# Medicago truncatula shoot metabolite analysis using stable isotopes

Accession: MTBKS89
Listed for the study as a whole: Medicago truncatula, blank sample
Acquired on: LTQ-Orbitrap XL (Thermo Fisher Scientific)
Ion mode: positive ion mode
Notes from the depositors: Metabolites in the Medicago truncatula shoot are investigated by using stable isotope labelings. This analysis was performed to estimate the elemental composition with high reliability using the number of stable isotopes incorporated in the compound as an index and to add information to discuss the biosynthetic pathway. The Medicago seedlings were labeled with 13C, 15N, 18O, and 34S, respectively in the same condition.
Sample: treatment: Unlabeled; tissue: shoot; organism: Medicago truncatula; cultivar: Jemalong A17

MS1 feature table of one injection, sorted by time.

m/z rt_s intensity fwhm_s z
329.324 303 2.1e5 19 1
141.959 303 1.3e5 19 -
151.035 305 3.4e5 18 1
156.014 305 2.0e5 17 -
128.019 305 1.7e5 18 -
154.159 305 1.3e5 18 1
132.998 305 1.1e5 15 1
119.107 307 1.4e5 22 1
153.128 307 1.2e5 23 1
133.086 307 1.1e5 20 1
147.113 309 6.1e5 12 -
436.343 309 3.9e5 17 1
133.097 309 3.3e5 11 -
171.149 309 2.6e5 10 -
416.374 309 1.1e5 17 -
167.013 309 9.9e4 22 -
391.285 311 4.3e5 22 1
163.133 311 3.8e5 15 1
125.986 311 3.4e5 22 1
113.133 311 2.6e5 20 1
116.071 311 1.9e5 6 -
171.992 311 1.2e5 20 -
208.191 313 2.7e5 12 1
324.247 313 2.3e5 15 1
115.087 313 1.9e5 7 1
261.251 313 1.2e5 11 1
215.088 313 1.0e5 9 -
130.086 315 4.5e5 7 1
179.070 315 1.5e5 19 1
346.147 315 1.3e5 11 1
130.965 315 1.1e5 20 -
231.065 315 1.0e5 11 -
195.088 317 5.1e5 20 1
171.149 317 3.0e5 12 1
371.316 317 1.2e5 22 -
325.126 317 1.1e5 12 1
211.097 317 1.1e5 20 1
169.095 318 2.9e5 10 1
191.077 318 1.6e5 8 -
155.079 318 1.3e5 10 -
106.951 320 6.3e5 5 -
185.069 320 1.2e5 14 -
343.026 320 1.2e5 7 -
185.115 320 1.1e5 13 -
193.035 320 1.0e5 8 -
124.037 322 2.2e5 11 -
158.964 322 2.0e5 11 -
310.913 322 1.9e5 11 -
207.051 322 1.9e5 10 -
226.952 322 1.8e5 10 -
378.901 322 1.4e5 8 -
359.000 322 1.4e5 8 -
186.056 322 1.3e5 11 -
174.938 323 5.0e5 20 -
394.875 323 3.8e5 14 -
546.824 323 2.6e5 9 -
462.862 323 2.1e5 10 -
782.734 323 1.9e5 9 -
698.773 323 1.6e5 9 -
614.811 323 1.5e5 8 -
850.722 323 1.1e5 8 -
223.025 323 1.1e5 13 -
291.012 323 1.0e5 11 -
530.850 323 1.0e5 10 -
338.005 323 1.0e5 11 -
934.684 323 1.0e5 12 -
326.887 325 5.8e5 18 -
478.836 325 5.0e5 15 -
630.785 325 3.2e5 11 -
714.747 325 3.1e5 17 -
201.089 325 2.6e5 30 -
866.696 325 1.8e5 9 -
564.796 325 1.5e5 18 -
270.018 325 1.2e5 21 -
421.967 325 1.2e5 19 -
480.835 325 1.1e5 9 -
716.745 325 1.0e5 17 -
328.885 325 1.0e5 17 -
374.974 325 9.8e4 9 -
562.798 326 5.9e5 18 -
646.759 326 5.5e5 16 -
798.708 326 3.2e5 16 1
496.809 326 3.1e5 18 -
882.670 326 3.0e5 16 -
816.681 326 2.4e5 18 1
966.632 326 2.1e5 16 -
648.757 326 1.9e5 16 -
950.658 326 1.6e5 15 -
884.668 326 1.5e5 16 -
968.630 326 1.4e5 16 -
1050.593 326 1.3e5 16 -
1034.619 326 1.2e5 16 -
1052.591 326 1.1e5 15 -
364.792 329 4.7e5 6 -
212.843 329 4.7e5 6 -
448.753 329 3.6e5 6 -
432.779 329 3.5e5 6 -
280.830 329 3.4e5 6 -
532.715 329 2.9e5 6 -
296.804 329 2.9e5 6 -
348.818 329 2.7e5 6 -
196.869 329 2.2e5 6 -
668.690 329 2.1e5 6 -
616.676 329 2.1e5 7 -
584.728 329 2.1e5 6 -
500.767 329 2.0e5 6 -
684.664 329 1.8e5 6 -
416.805 329 1.5e5 6 -
852.587 329 1.3e5 6 -
366.790 329 1.3e5 6 -
920.575 329 1.3e5 6 -
770.623 329 1.2e5 6 -
450.752 329 1.1e5 6 -
214.841 329 1.1e5 7 -
904.601 329 1.0e5 6 -
568.754 329 1.0e5 6 -
686.662 329 1.0e5 6 -
516.741 331 2.7e5 6 -
600.702 331 2.6e5 6 -
380.766 331 2.2e5 7 -
768.625 331 1.9e5 6 -
464.727 331 1.6e5 7 -
836.613 331 1.6e5 6 -
752.651 331 1.5e5 6 -
700.638 331 1.4e5 6 -
1004.537 331 1.1e5 7 -
820.637 331 1.1e5 6 -
518.739 331 9.8e4 6 -
534.713 331 9.8e4 9 -
784.599 331 9.8e4 6 -
114.103 332 4.9e5 9 -
153.111 332 2.3e5 12 -
132.126 334 2.2e5 13 -
732.719 334 1.8e5 18 -
337.008 334 1.4e5 9 -
321.034 334 1.3e5 10 -
253.047 334 1.2e5 10 -
823.669 334 1.1e5 13 1
874.636 334 1.1e5 6 -
865.650 334 1.1e5 7 -
814.682 335 4.7e5 18 -
998.580 335 4.6e5 10 1
730.721 335 4.4e5 18 -
898.644 335 3.9e5 16 -
982.606 335 3.1e5 16 1
260.898 335 2.8e5 21 -
900.642 335 2.4e5 16 -
797.662 335 1.9e5 9 1
881.623 335 1.9e5 9 1
1066.567 335 1.8e5 15 1
713.700 335 1.5e5 15 -
108.949 335 1.4e5 22 -
755.681 335 1.3e5 13 1
949.611 335 1.3e5 10 1
754.682 335 1.2e5 15 -
788.676 335 1.2e5 9 -
834.652 335 1.2e5 13 -
918.613 335 1.1e5 13 -
907.630 335 1.0e5 7 -
781.688 335 1.0e5 13 -
958.597 335 1.0e5 10 -
922.605 335 9.7e4 12 -
914.618 337 5.7e5 15 1
805.649 337 2.3e5 9 1
1082.541 337 2.2e5 10 1
804.650 337 2.1e5 7 -
721.687 337 1.8e5 7 1
812.637 337 1.8e5 7 -
839.643 337 1.7e5 10 1
796.663 337 1.7e5 9 -
923.604 337 1.7e5 7 1
965.585 337 1.7e5 7 1
782.639 337 1.6e5 10 -
712.701 337 1.5e5 9 -
687.693 337 1.5e5 7 1
880.624 337 1.5e5 9 -
838.643 337 1.4e5 9 -
850.626 337 1.4e5 10 -
766.665 337 1.4e5 10 -
682.703 337 1.3e5 16 -
873.637 337 1.2e5 13 -
362.831 337 1.2e5 18 -
789.675 337 1.1e5 13 1
1168.500 337 1.1e5 9 -
973.572 337 1.1e5 7 -
1007.566 337 1.1e5 9 1
598.742 337 1.1e5 16 -
1002.576 337 1.1e5 9 -
1150.529 337 1.0e5 10 -
204.028 337 1.0e5 15 -
1049.547 337 9.7e4 10 1
930.592 338 6.4e5 9 1
946.566 338 4.5e5 9 1
1014.554 338 3.8e5 9 1
771.655 338 2.4e5 7 -
1032.526 338 2.3e5 9 -
530.755 338 2.3e5 12 -
813.636 338 2.2e5 9 -
1098.515 338 2.1e5 9 1
814.635 338 1.9e5 9 -
889.610 338 1.9e5 7 1
737.661 338 1.9e5 6 -
855.616 338 1.9e5 7 1
729.674 338 1.9e5 7 1
698.677 338 1.8e5 10 -
728.675 338 1.7e5 7 -
437.941 338 1.6e5 10 -
770.656 338 1.6e5 12 -
521.902 338 1.6e5 10 -
821.623 338 1.5e5 9 1
353.979 338 1.5e5 22 -
686.694 338 1.5e5 7 -
614.716 338 1.5e5 10 -
866.600 338 1.5e5 10 -
446.793 338 1.5e5 13 -
897.597 338 1.4e5 6 1
720.688 338 1.3e5 12 -
939.578 338 1.3e5 9 -
905.585 338 1.3e5 6 -
888.611 338 1.3e5 7 -
934.588 338 1.2e5 10 -
896.598 338 1.2e5 6 -
645.712 338 1.1e5 7 -
1184.475 338 9.7e4 7 -
1018.550 338 9.6e4 13 -
710.655 340 6.8e5 7 -
628.692 340 5.0e5 9 -
794.617 340 4.3e5 7 -
712.653 340 4.0e5 9 -
294.844 340 3.4e5 13 -
546.728 340 3.1e5 9 -
796.615 340 3.1e5 7 -
285.992 340 3.0e5 9 -
878.578 340 2.9e5 7 -
1030.527 340 2.7e5 9 -
462.767 340 2.1e5 9 -
880.576 340 2.0e5 7 -
962.540 340 2.0e5 6 -
168.930 340 1.8e5 16 -
820.624 340 1.6e5 6 -
630.690 340 1.5e5 10 -
736.662 340 1.4e5 7 -
829.609 340 1.4e5 4 -
378.805 340 1.4e5 7 -
210.882 340 1.4e5 12 -
1114.489 340 1.4e5 6 -
453.915 340 1.3e5 7 -
964.538 340 1.3e5 7 -
1116.487 340 1.2e5 6 -
605.864 340 1.1e5 9 -
950.562 340 1.1e5 7 -
745.649 340 1.1e5 6 -
156.077 341 5.5e5 18 -
369.953 341 2.2e5 7 -
142.009 341 2.0e5 9 -
122.928 341 1.6e5 7 -
223.973 341 1.6e5 6 -
936.557 341 1.4e5 6 -
537.876 341 1.4e5 7 -
714.651 341 1.2e5 7 -
122.929 341 1.1e5 10 -
399.912 342 5.5e5 4 -
651.796 342 4.0e5 4 -
567.835 342 3.7e5 4 -
483.873 342 3.7e5 4 -
429.241 342 2.9e5 27 1
383.938 342 2.4e5 4 -
467.899 342 2.3e5 4 -
216.015 342 2.2e5 4 -
299.976 342 2.0e5 4 -
551.861 342 1.6e5 6 -
110.071 344 2.2e5 6 -
577.199 345 2.2e5 18 -
577.231 345 2.0e5 9 -
577.108 345 1.3e5 6 -
681.258 345 1.2e5 7 -
116.071 347 5.9e5 6 -
130.098 347 5.5e5 6 -
175.388 347 1.5e5 6 -
175.110 348 3.5e5 7 -
304.150 350 2.3e5 9 -
614.227 351 6.0e5 6 2
265.107 351 4.7e5 9 -
680.254 351 4.1e5 6 -
435.115 351 3.7e5 22 -
939.402 351 2.7e5 6 -
746.280 351 2.4e5 6 -
812.305 351 2.3e5 6 2
577.290 351 1.8e5 8 -
1027.773 351 1.8e5 6 -
909.348 351 1.8e5 9 -
188.606 351 1.7e5 18 -
133.021 351 1.6e5 9 -
416.142 351 1.5e5 9 -
577.179 351 1.4e5 15 -
1106.425 351 1.2e5 9 2
473.109 351 1.0e5 12 -
681.282 351 1.0e5 12 -
458.077 351 9.8e4 17 -
1058.105 353 7.0e5 8 3
133.073 353 6.3e5 9 -
1101.455 353 5.9e5 8 3
133.049 353 5.9e5 9 -
548.200 353 5.0e5 6 -
1002.394 353 4.5e5 8 -
133.047 353 3.8e5 11 -
133.083 353 3.7e5 11 3
1145.472 353 3.6e5 6 3
133.039 353 3.3e5 11 -
133.078 353 3.2e5 11 -
133.046 353 3.1e5 12 -
188.631 353 2.6e5 19 -
1024.675 353 2.5e5 5 -
123.594 353 2.1e5 8 -
188.634 353 2.1e5 19 -
188.622 353 2.0e5 18 -
782.305 353 2.0e5 6 3
188.613 353 1.7e5 19 -
577.068 353 1.6e5 19 -
188.646 353 1.5e5 18 -
577.115 353 1.5e5 11 -
265.128 353 1.4e5 9 -
265.103 353 1.2e5 12 -
806.314 353 1.0e5 8 -
1123.463 354 5.0e5 6 2
1090.701 354 5.0e5 6 -
1189.491 354 4.8e5 6 1
958.041 354 4.7e5 9 1
1233.841 354 4.4e5 6 -
1190.158 354 4.2e5 6 3
1123.714 354 4.1e5 6 -
1046.078 354 4.0e5 6 1
1189.824 354 3.9e5 6 -
958.376 354 3.3e5 9 3
1189.991 354 3.2e5 6 2
200.529 354 3.0e5 18 -
1046.411 354 2.9e5 9 -
1090.430 354 2.8e5 8 -
1002.727 354 2.7e5 8 -
577.041 354 2.2e5 8 -
188.626 354 2.2e5 18 -
188.619 354 2.1e5 19 -
188.638 354 2.0e5 19 -
188.616 354 2.0e5 12 -
188.610 354 1.8e5 12 -
188.642 354 1.7e5 19 -
188.649 354 1.5e5 12 -
577.151 354 1.5e5 9 -
188.602 354 1.4e5 11 -
577.215 354 1.4e5 20 -
1134.113 354 1.4e5 8 -
1040.900 354 1.3e5 9 -
188.654 354 1.2e5 17 -
200.524 354 1.2e5 24 -
473.116 354 1.2e5 15 -
720.979 354 1.2e5 9 -
188.598 354 1.2e5 17 -
132.705 354 1.1e5 8 -
577.133 354 1.0e5 19 -
577.189 354 1.0e5 17 -
842.318 356 5.9e5 11 1
870.006 356 5.8e5 8 3
265.109 356 5.8e5 8 -
825.988 356 5.1e5 9 3
974.372 356 4.8e5 11 2
908.345 356 4.5e5 11 2
914.024 356 3.4e5 9 3
781.970 356 3.1e5 8 -
178.119 356 2.7e5 11 -
842.820 356 2.6e5 12 2
529.207 356 2.2e5 8 -
1090.762 356 1.8e5 8 -
705.294 356 1.7e5 6 -
577.166 356 1.6e5 17 -
1003.061 356 1.4e5 8 -
776.291 357 6.5e5 11 2
1040.399 357 2.7e5 11 -
577.273 357 1.4e5 11 -
265.101 357 1.2e5 12 -
693.226 359 5.1e5 6 -
578.712 359 4.6e5 12 2
115.050 359 4.0e5 11 -
891.306 359 3.9e5 8 -
512.184 359 2.6e5 9 -
957.333 359 2.4e5 8 -
393.091 359 1.8e5 14 -
281.117 359 1.6e5 6 -
825.782 359 1.6e5 8 -
567.170 359 1.4e5 9 -
597.189 359 1.3e5 12 -
103.058 359 1.0e5 20 -
363.091 360 4.4e5 8 -
164.092 360 3.4e5 8 -
725.176 360 3.3e5 6 -
857.230 360 3.2e5 6 -
593.122 360 3.2e5 6 -
583.177 360 3.1e5 9 -
277.140 360 2.3e5 8 -
461.069 360 1.9e5 6 -
585.218 360 1.6e5 6 -
